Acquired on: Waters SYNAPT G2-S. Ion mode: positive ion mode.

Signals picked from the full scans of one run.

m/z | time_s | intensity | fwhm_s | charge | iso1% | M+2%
835.752 | 671 | 3.7e2 | 18 | - | - | -
668.547 | 671 | 3.1e2 | 16 | - | - | -
401.240 | 672 | 6.7e2 | 10 | - | - | -
489.205 | 672 | 5.9e2 | 7 | - | - | -
688.494 | 672 | 5.4e2 | 11 | - | - | -
622.451 | 672 | 3.9e2 | 22 | - | - | -
803.644 | 672 | 3.5e2 | 7 | - | - | -
605.478 | 672 | 3.4e2 | 19 | - | - | -
683.511 | 672 | 3.3e2 | 4 | - | - | -
841.676 | 672 | 3.1e2 | 7 | - | - | -
577.335 | 673 | 6.1e2 | 19 | - | - | -
522.597 | 673 | 5.7e2 | 28 | - | - | -
539.378 | 673 | 5.2e2 | 50 | - | - | -
537.395 | 673 | 4.0e2 | 7 | - | - | -
553.367 | 673 | 3.3e2 | 10 | - | - | -
448.376 | 674 | 1.1e3 | 4 | - | - | -
705.505 | 674 | 6.4e2 | 25 | - | - | -
621.452 | 674 | 5.4e2 | 10 | - | - | -
708.560 | 675 | 1.9e3 | 5 | 1 | 54 | -
827.711 | 675 | 4.0e2 | 12 | - | - | -
388.393 | 675 | 3.4e2 | 47 | - | - | -
580.514 | 676 | 5.9e2 | 7 | - | - | -
748.558 | 676 | 3.7e2 | 17 | - | - | -
820.564 | 676 | 3.3e2 | 20 | - | - | -
593.417 | 678 | 6.4e3 | 8 | 1 | 37 | 12
577.444 | 678 | 3.4e3 | 8 | 1 | 39 | -
700.575 | 678 | 3.7e2 | 8 | - | - | -
898.734 | 678 | 3.5e2 | 57 | - | - | -
621.362 | 678 | 3.4e2 | 17 | - | - | -
813.693 | 678 | 3.2e2 | 31 | - | - | -
902.816 | 678 | 3.1e2 | 22 | - | - | -
572.488 | 679 | 2.7e3 | 8 | 1 | 32 | -
383.315 | 679 | 1.9e3 | 7 | 1 | 26 | -
845.696 | 679 | 8.7e2 | 13 | - | - | -
493.350 | 679 | 7.4e2 | 15 | - | - | -
825.771 | 679 | 7.2e2 | 9 | - | - | -
820.741 | 679 | 6.5e2 | 15 | - | - | -
832.688 | 679 | 6.3e2 | 35 | - | - | -
309.279 | 679 | 5.1e2 | 14 | - | - | -
133.086 | 679 | 5.0e2 | 75 | - | - | -
510.328 | 679 | 4.5e2 | 29 | - | - | -
898.777 | 679 | 4.4e2 | 23 | 1 | 38 | -
747.550 | 679 | 4.3e2 | 27 | 1 | 68 | -
823.757 | 679 | 3.9e2 | 60 | - | - | -
335.167 | 679 | 3.8e2 | 46 | - | - | -
790.645 | 679 | 3.8e2 | 12 | - | - | -
776.621 | 679 | 3.7e2 | 28 | - | - | -
815.708 | 679 | 3.7e2 | 12 | - | - | -
720.529 | 679 | 3.6e2 | 25 | - | - | -
368.425 | 679 | 3.5e2 | 90 | - | - | -
783.725 | 679 | 3.5e2 | 14 | - | - | -
851.792 | 679 | 3.4e2 | 13 | - | - | -
775.618 | 679 | 3.3e2 | 33 | - | - | -
357.212 | 680 | 7.0e2 | 18 | - | - | -
694.531 | 680 | 6.3e2 | 15 | - | - | -
731.491 | 680 | 4.8e2 | 10 | - | - | -
640.587 | 681 | 4.6e3 | 7 | 1 | 41 | 11
551.328 | 681 | 6.5e2 | 7 | - | - | -
733.512 | 681 | 4.2e2 | 43 | - | - | -
693.529 | 682 | 1.7e3 | 14 | 2 | 97 | -
664.534 | 682 | 1.7e3 | 4 | 1 | 40 | -
607.391 | 682 | 1.0e3 | 8 | 1 | 56 | -
680.480 | 682 | 8.1e2 | 8 | 1 | 40 | -
240.233 | 682 | 5.2e2 | 46 | - | - | -
815.661 | 682 | 5.1e2 | 27 | - | - | -
736.537 | 682 | 3.6e2 | 12 | - | - | -
862.780 | 682 | 3.6e2 | 10 | - | - | -
710.591 | 682 | 3.3e2 | 11 | - | - | -
896.768 | 682 | 3.2e2 | 16 | - | - | -
915.673 | 682 | 3.2e2 | 7 | - | - | -
561.359 | 682 | 3.1e2 | 35 | - | - | -
721.508 | 683 | 8.9e2 | 10 | 1 | 46 | -
708.511 | 683 | 4.6e2 | 11 | 1 | 63 | -
703.551 | 683 | 4.5e2 | 21 | - | - | -
871.652 | 683 | 4.0e2 | 20 | - | - | -
665.387 | 683 | 3.2e2 | 34 | - | - | -
818.601 | 683 | 3.1e2 | 22 | - | - | -
638.391 | 683 | 3.1e2 | 14 | - | - | -
833.243 | 684 | 3.1e2 | 25 | - | - | -
485.302 | 685 | 3.0e3 | 4 | 1 | 26 | -
469.328 | 685 | 2.4e3 | 6 | 1 | 35 | -
820.621 | 685 | 1.4e3 | 17 | - | - | -
921.732 | 685 | 6.2e2 | 23 | - | - | -
726.536 | 685 | 5.7e2 | 59 | - | - | -
920.746 | 685 | 4.5e2 | 19 | 1 | 88 | -
495.265 | 685 | 3.8e2 | 10 | - | - | -
990.779 | 685 | 3.6e2 | 9 | - | - | -
834.754 | 685 | 3.4e2 | 31 | - | - | -
351.142 | 685 | 3.2e2 | 85 | - | - | -
350.253 | 685 | 3.2e2 | 8 | - | - | -
533.316 | 685 | 3.1e2 | 9 | - | - | -
610.575 | 686 | 1.0e3 | 5 | 1 | 40 | -
792.591 | 686 | 6.6e2 | 27 | - | - | -
682.503 | 686 | 3.7e2 | 11 | - | - | -
815.715 | 686 | 3.5e2 | 10 | - | - | -
570.457 | 686 | 3.2e2 | 24 | - | - | -
831.677 | 687 | 5.9e2 | 8 | 1 | 54 | -
920.731 | 687 | 4.7e2 | 20 | - | - | -
517.334 | 687 | 4.7e2 | 54 | - | - | -
845.683 | 687 | 3.8e2 | 9 | - | - | -
199.181 | 687 | 3.7e2 | 22 | - | - | -
843.683 | 688 | 9.3e2 | 54 | - | - | -
666.603 | 688 | 9.1e2 | 17 | - | - | -
675.507 | 688 | 3.5e2 | 13 | - | - | -
620.510 | 690 | 1.0e3 | 4 | - | - | -
820.609 | 690 | 8.3e2 | 10 | - | - | -
668.614 | 690 | 4.5e2 | 34 | - | - | -
870.659 | 691 | 5.4e2 | 10 | - | - | -
855.691 | 691 | 4.8e2 | 14 | - | - | -
658.505 | 691 | 3.9e2 | 6 | - | - | -
842.669 | 691 | 3.6e2 | 84 | - | - | -
841.733 | 691 | 3.5e2 | 9 | - | - | -
919.695 | 691 | 3.2e2 | 25 | - | - | -
732.510 | 692 | 8.3e2 | 21 | - | - | -
824.757 | 692 | 4.6e2 | 13 | - | - | -
701.414 | 692 | 4.4e2 | 4 | - | - | -
291.142 | 692 | 3.5e2 | 16 | - | - | -
871.724 | 693 | 5.7e2 | 4 | - | - | -
827.639 | 693 | 5.3e2 | 27 | - | - | -
499.318 | 693 | 4.3e2 | 20 | - | - | -
667.605 | 693 | 4.1e2 | 22 | - | - | -
688.484 | 694 | 1.2e3 | 12 | - | - | -
531.408 | 694 | 9.5e2 | 5 | - | - | -
304.300 | 694 | 7.5e2 | 98 | - | - | -
817.659 | 694 | 6.3e2 | 25 | 1 | 70 | -
421.351 | 694 | 4.3e2 | 11 | - | - | -
895.715 | 694 | 4.1e2 | 32 | - | - | -
575.501 | 694 | 3.2e2 | 7 | - | - | -
144.982 | 694 | 3.2e2 | 30 | - | - | -
353.033 | 694 | 3.2e2 | 41 | - | - | -
782.723 | 695 | 8.5e2 | 6 | - | - | -
822.755 | 695 | 8.1e2 | 51 | - | - | -
857.699 | 695 | 8.0e2 | 23 | - | - | -
836.770 | 695 | 7.0e2 | 12 | - | - | -
489.286 | 695 | 6.6e2 | 10 | - | - | -
850.782 | 695 | 5.6e2 | 12 | - | - | -
550.416 | 695 | 5.6e2 | 13 | - | - | -
483.345 | 695 | 5.5e2 | 10 | - | - | -
544.457 | 695 | 5.4e2 | 17 | - | - | -
495.354 | 695 | 5.1e2 | 32 | - | - | -
830.672 | 695 | 5.0e2 | 8 | - | - | -
790.638 | 695 | 4.7e2 | 9 | - | - | -
797.742 | 695 | 4.4e2 | 58 | - | - | -
827.709 | 695 | 4.3e2 | 14 | - | - | -
739.574 | 695 | 4.2e2 | 31 | - | - | -
720.517 | 695 | 3.7e2 | 9 | - | - | -
577.519 | 695 | 3.5e2 | 32 | - | - | -
351.100 | 695 | 3.4e2 | 8 | - | - | -
714.589 | 695 | 3.3e2 | 8 | - | - | -
731.582 | 695 | 3.2e2 | 12 | - | - | -
790.577 | 695 | 3.1e2 | 16 | - | - | -
821.622 | 696 | 7.1e2 | 27 | - | - | -
667.563 | 696 | 6.0e2 | 9 | - | - | -
523.473 | 696 | 5.7e2 | 10 | - | - | -
789.638 | 696 | 4.6e2 | 29 | - | - | -
814.584 | 696 | 4.2e2 | 19 | - | - | -
898.782 | 696 | 3.9e2 | 21 | - | - | -
828.711 | 696 | 3.8e2 | 12 | - | - | -
692.620 | 696 | 3.6e2 | 16 | - | - | -
240.231 | 696 | 3.5e2 | 15 | - | - | -
478.366 | 697 | 4.2e2 | 6 | - | - | -
312.362 | 697 | 3.8e2 | 16 | - | - | -
462.393 | 697 | 3.5e2 | 4 | - | - | -
1019.775 | 698 | 6.3e3 | 4 | - | - | -
327.253 | 698 | 5.2e3 | 5 | 1 | 21 | -
1035.749 | 698 | 3.3e3 | 4 | 1 | 62 | -
1021.780 | 698 | 1.4e3 | 4 | - | - | -
395.206 | 698 | 5.3e2 | 12 | - | - | -
816.590 | 700 | 4.6e2 | 9 | - | - | -
827.653 | 700 | 3.9e2 | 40 | - | - | -
379.193 | 700 | 3.6e2 | 49 | - | - | -
445.267 | 700 | 3.5e2 | 5 | - | - | -
638.556 | 700 | 3.4e2 | 8 | - | - | -
856.690 | 700 | 3.4e2 | 9 | - | - | -
820.623 | 702 | 7.5e2 | 19 | - | - | -
850.787 | 703 | 7.6e2 | 11 | - | - | -
829.676 | 703 | 4.5e2 | 5 | - | - | -
626.659 | 704 | 3.1e3 | 12 | 1 | 52 | 19
283.263 | 704 | 4.7e2 | 20 | - | - | -
872.716 | 704 | 4.2e2 | 38 | - | - | -
701.532 | 704 | 4.1e2 | 46 | - | - | -
563.502 | 704 | 3.9e2 | 19 | - | - | -
921.744 | 704 | 3.6e2 | 13 | - | - | -
882.692 | 704 | 3.3e2 | 18 | - | - | -
864.666 | 704 | 3.2e2 | 35 | - | - | -
526.429 | 704 | 3.1e2 | 19 | - | - | -
722.549 | 705 | 1.6e3 | 9 | 2 | 82 | -
430.973 | 705 | 4.2e2 | 32 | - | - | -
654.605 | 705 | 4.0e2 | 10 | - | - | -
745.544 | 705 | 3.8e2 | 7 | 1 | 65 | 57
570.597 | 706 | 3.0e3 | 6 | 1 | 28 | -
849.776 | 706 | 5.1e2 | 14 | - | - | -
489.292 | 706 | 4.8e2 | 8 | - | - | -
593.412 | 706 | 4.6e2 | 12 | - | - | -
621.361 | 706 | 4.5e2 | 15 | - | - | -
439.194 | 706 | 4.5e2 | 30 | - | - | -
442.299 | 706 | 4.4e2 | 19 | - | - | -
867.692 | 706 | 4.1e2 | 15 | - | - | -
899.783 | 706 | 3.9e2 | 30 | - | - | -
866.692 | 706 | 3.8e2 | 18 | - | - | -
720.519 | 706 | 3.6e2 | 5 | 1 | 72 | -
839.289 | 706 | 3.2e2 | 16 | - | - | -
732.499 | 707 | 4.9e2 | 11 | - | - | -
703.546 | 707 | 4.6e2 | 24 | - | - | -
775.591 | 707 | 4.1e2 | 11 | - | - | -
717.506 | 707 | 3.9e2 | 17 | - | - | -
783.728 | 707 | 3.3e2 | 13 | - | - | -
723.551 | 708 | 5.6e2 | 11 | - | - | -
946.759 | 708 | 4.0e2 | 24 | 1 | 77 | -
782.599 | 709 | 6.8e2 | 39 | - | - | -
950.719 | 709 | 4.5e2 | 12 | - | - | -
897.736 | 709 | 4.4e2 | 13 | - | - | -
869.709 | 709 | 4.3e2 | 12 | - | - | -
813.697 | 709 | 3.7e2 | 24 | - | - | -
583.407 | 709 | 3.5e2 | 24 | - | - | -
537.490 | 709 | 3.5e2 | 20 | - | - | -
790.642 | 709 | 3.3e2 | 13 | - | - | -
311.294 | 709 | 3.3e2 | 19 | - | - | -
870.738 | 709 | 3.1e2 | 31 | - | - | -
351.017 | 710 | 9.6e2 | 23 | 1 | 31 | -
796.735 | 710 | 9.3e2 | 14 | - | - | -
312.363 | 710 | 3.8e2 | 43 | - | - | -
457.271 | 711 | 1.1e3 | 13 | - | - | -
871.711 | 711 | 9.0e2 | 18 | - | - | -
906.686 | 711 | 7.6e2 | 12 | - | - | -
850.780 | 711 | 7.4e2 | 7 | 1 | 40 | -
870.705 | 711 | 5.9e2 | 7 | - | - | -
829.725 | 711 | 5.8e2 | 44 | - | - | -
271.060 | 711 | 5.7e2 | 41 | - | - | -
841.659 | 711 | 5.2e2 | 11 | - | - | -
900.799 | 711 | 4.7e2 | 9 | 1 | 48 | -
801.635 | 711 | 4.7e2 | 14 | 1 | 44 | -
309.279 | 711 | 4.5e2 | 49 | - | - | -
862.786 | 711 | 4.4e2 | 14 | - | - | -
835.755 | 711 | 4.3e2 | 9 | - | - | -
771.558 | 711 | 3.9e2 | 36 | - | - | -
731.525 | 711 | 3.7e2 | 17 | - | - | -
914.682 | 711 | 3.4e2 | 18 | - | - | -
150.113 | 711 | 3.4e2 | 28 | - | - | -
761.595 | 711 | 3.4e2 | 23 | - | - | -
383.316 | 711 | 3.3e2 | 9 | - | - | -
881.757 | 711 | 3.1e2 | 11 | - | - | -
745.532 | 712 | 5.4e2 | 12 | 1 | 71 | -
723.057 | 712 | 5.2e2 | 10 | 1 | 58 | -
898.772 | 712 | 4.1e2 | 19 | - | - | -
862.654 | 712 | 3.4e2 | 9 | - | - | -
512.414 | 712 | 3.3e2 | 32 | - | - | -
857.719 | 712 | 3.1e2 | 15 | - | - | -
862.662 | 714 | 6.8e2 | 10 | - | - | -
869.696 | 714 | 5.8e2 | 11 | - | - | -
820.747 | 714 | 4.1e2 | 11 | - | - | -
770.569 | 714 | 4.1e2 | 13 | - | - | -
621.454 | 714 | 3.5e2 | 16 | - | - | -
843.673 | 715 | 5.7e2 | 18 | - | - | -
614.482 | 715 | 4.1e2 | 17 | - | - | -
780.706 | 715 | 3.6e2 | 46 | - | - | -
816.658 | 716 | 4.8e2 | 10 | - | - | -
733.535 | 716 | 4.6e2 | 34 | - | - | -
436.035 | 716 | 4.2e2 | 31 | - | - | -
822.761 | 716 | 3.9e2 | 9 | - | - | -
857.688 | 717 | 5.1e2 | 8 | - | - | -
864.679 | 717 | 4.2e2 | 23 | - | - | -
682.500 | 717 | 4.0e2 | 10 | - | - | -
727.542 | 717 | 3.9e2 | 43 | - | - | -
714.589 | 718 | 3.9e2 | 11 | - | - | -
495.352 | 718 | 3.7e2 | 11 | - | - | -
920.716 | 718 | 3.4e2 | 21 | - | - | -
717.565 | 718 | 3.3e2 | 5 | - | - | -
654.602 | 719 | 7.2e2 | 7 | - | - | -
921.730 | 719 | 5.2e2 | 7 | - | - | -
326.379 | 719 | 5.0e2 | 30 | - | - | -
783.597 | 719 | 3.7e2 | 43 | - | - | -
563.501 | 719 | 3.2e2 | 6 | - | - | -
761.594 | 720 | 4.1e2 | 11 | - | - | -
215.127 | 720 | 3.6e2 | 8 | - | - | -
804.648 | 720 | 3.5e2 | 5 | - | - | -
363.310 | 720 | 3.3e2 | 46 | - | - | -
556.444 | 720 | 3.3e2 | 41 | - | - | -
818.642 | 720 | 3.2e2 | 7 | - | - | -
827.622 | 720 | 3.2e2 | 21 | - | - | -
836.768 | 721 | 6.4e2 | 15 | - | - | -
810.758 | 721 | 6.1e2 | 11 | - | - | -
830.666 | 721 | 3.8e2 | 24 | - | - | -
738.578 | 721 | 3.8e2 | 8 | - | - | -
865.675 | 721 | 3.5e2 | 21 | - | - | -
822.663 | 721 | 3.4e2 | 18 | - | - | -
793.619 | 721 | 3.2e2 | 7 | - | - | -
489.209 | 722 | 8.2e2 | 64 | - | - | -
301.074 | 722 | 5.4e2 | 14 | - | - | -
719.514 | 722 | 4.9e2 | 30 | - | - | -
818.624 | 722 | 4.2e2 | 14 | - | - | -
903.730 | 722 | 3.8e2 | 9 | - | - | -
526.431 | 722 | 3.7e2 | 24 | - | - | -
920.731 | 722 | 3.6e2 | 6 | - | - | -
831.672 | 722 | 3.3e2 | 6 | - | - | -
402.361 | 722 | 3.2e2 | 6 | - | - | -
731.516 | 722 | 3.1e2 | 21 | - | - | -
838.783 | 723 | 4.5e2 | 12 | - | - | -
717.499 | 723 | 4.2e2 | 5 | - | - | -
817.668 | 724 | 8.9e2 | 29 | - | - | -
824.758 | 724 | 5.9e2 | 10 | - | - | -
823.755 | 724 | 5.5e2 | 33 | - | - | -
789.645 | 724 | 5.4e2 | 15 | - | - | -
845.683 | 724 | 4.7e2 | 32 | - | - | -
869.705 | 724 | 4.5e2 | 19 | - | - | -
539.358 | 724 | 4.0e2 | 28 | - | - | -
816.659 | 724 | 3.9e2 | 13 | - | - | -
724.610 | 724 | 3.8e2 | 34 | - | - | -
841.724 | 724 | 3.6e2 | 30 | - | - | -
896.765 | 724 | 3.5e2 | 24 | - | - | -
506.322 | 724 | 3.4e2 | 4 | - | - | -
667.456 | 724 | 3.3e2 | 16 | - | - | -
726.526 | 724 | 3.3e2 | 17 | - | - | -
892.672 | 724 | 3.1e2 | 12 | - | - | -
818.633 | 725 | 5.6e2 | 16 | - | - | -
689.480 | 725 | 5.1e2 | 10 | - | - | -
902.726 | 725 | 4.5e2 | 23 | - | - | -
516.425 | 726 | 8.8e2 | 13 | - | - | -
551.502 | 726 | 6.7e2 | 27 | - | - | -
577.336 | 726 | 6.3e2 | 29 | - | - | -
756.636 | 726 | 3.1e2 | 21 | - | - | -
743.622 | 726 | 3.1e2 | 15 | - | - | -
808.739 | 728 | 8.1e2 | 11 | - | - | -
848.768 | 728 | 7.8e2 | 11 | 1 | 63 | -
663.457 | 728 | 7.0e2 | 16 | 1 | 37 | -
897.728 | 728 | 6.1e2 | 45 | - | - | -
797.741 | 728 | 5.7e2 | 38 | - | - | -
846.699 | 728 | 5.7e2 | 7 | - | - | -
782.587 | 728 | 5.4e2 | 11 | - | - | -
752.575 | 728 | 5.0e2 | 18 | - | - | -
365.133 | 728 | 4.9e2 | 12 | - | - | -
775.617 | 728 | 4.7e2 | 14 | 1 | 79 | -
522.599 | 728 | 4.4e2 | 6 | - | - | -
837.776 | 728 | 4.4e2 | 15 | - | - | -
787.675 | 728 | 4.2e2 | 15 | - | - | -
537.486 | 728 | 4.2e2 | 17 | - | - | -
577.447 | 728 | 4.1e2 | 11 | - | - | -
742.619 | 728 | 4.0e2 | 15 | - | - | -
864.666 | 728 | 3.6e2 | 11 | - | - | -
760.584 | 728 | 3.6e2 | 16 | - | - | -
133.064 | 728 | 3.5e2 | 8 | - | - | -
816.708 | 728 | 3.5e2 | 8 | - | - | -
804.656 | 728 | 3.4e2 | 74 | - | - | -
696.581 | 728 | 3.4e2 | 13 | - | - | -
776.615 | 728 | 3.4e2 | 8 | - | - | -
858.687 | 728 | 3.4e2 | 8 | - | - | -
855.742 | 728 | 3.2e2 | 37 | 1 | 78 | -
549.487 | 728 | 3.2e2 | 71 | - | - | -
356.288 | 728 | 3.1e2 | 10 | - | - | -
876.800 | 729 | 5.7e2 | 29 | - | - | -
747.556 | 729 | 4.9e2 | 13 | - | - | -
819.632 | 729 | 4.2e2 | 20 | - | - | -
788.632 | 729 | 4.2e2 | 22 | - | - | -
792.599 | 729 | 4.0e2 | 8 | - | - | -
482.404 | 729 | 3.2e2 | 36 | - | - | -
291.141 | 729 | 3.1e2 | 16 | - | - | -
793.594 | 730 | 6.6e2 | 8 | 1 | 52 | -
787.619 | 730 | 3.4e2 | 11 | - | - | -
773.614 | 730 | 3.4e2 | 21 | - | - | -
825.784 | 730 | 3.3e2 | 10 | - | - | -
692.495 | 731 | 5.5e2 | 13 | - | - | -
822.760 | 731 | 5.2e2 | 10 | - | - | -
858.711 | 731 | 5.0e2 | 10 | - | - | -
919.699 | 731 | 4.2e2 | 17 | - | - | -
895.713 | 731 | 4.1e2 | 5 | - | - | -
870.652 | 731 | 4.1e2 | 46 | - | - | -
826.616 | 731 | 4.0e2 | 16 | - | - | -
815.715 | 731 | 3.4e2 | 11 | - | - | -
173.079 | 731 | 3.4e2 | 64 | - | - | -
751.572 | 732 | 1.1e3 | 15 | 2 | 76 | -
858.701 | 732 | 4.7e2 | 21 | - | - | -
859.713 | 732 | 4.6e2 | 18 | - | - | -
739.574 | 732 | 4.3e2 | 19 | - | - | -
495.356 | 732 | 3.9e2 | 16 | - | - | -
506.185 | 732 | 3.8e2 | 18 | - | - | -
706.506 | 732 | 3.6e2 | 27 | - | - | -
871.737 | 732 | 3.4e2 | 36 | - | - | -
790.650 | 732 | 3.3e2 | 19 | - | - | -
717.511 | 732 | 3.2e2 | 10 | - | - | -
691.483 | 733 | 7.8e2 | 8 | - | - | -
357.209 | 733 | 5.6e2 | 7 | - | - | -
827.637 | 733 | 5.6e2 | 3 | - | - | -
809.569 | 733 | 5.1e2 | 14 | 1 | 53 | -
691.491 | 734 | 1.2e3 | 16 | - | - | -
734.525 | 734 | 4.1e2 | 18 | 1 | 65 | -
829.680 | 735 | 5.9e2 | 4 | - | - | -
793.599 | 735 | 4.9e2 | 9 | - | - | -
745.592 | 735 | 4.0e2 | 25 | - | - | -
742.617 | 735 | 3.5e2 | 34 | - | - | -
313.186 | 735 | 3.3e2 | 58 | - | - | -
462.290 | 736 | 6.0e2 | 29 | - | - | -
675.516 | 736 | 4.9e2 | 24 | - | - | -
770.561 | 736 | 4.2e2 | 67 | - | - | -
923.742 | 736 | 4.0e2 | 42 | - | - | -
671.565 | 736 | 3.2e2 | 7 | - | - | -
335.023 | 736 | 3.2e2 | 19 | - | - | -
789.634 | 737 | 7.6e2 | 31 | - | - | -
705.507 | 737 | 4.0e2 | 15 | - | - | -
872.728 | 737 | 3.7e2 | 15 | - | - | -
859.703 | 737 | 3.5e2 | 5 | - | - | -
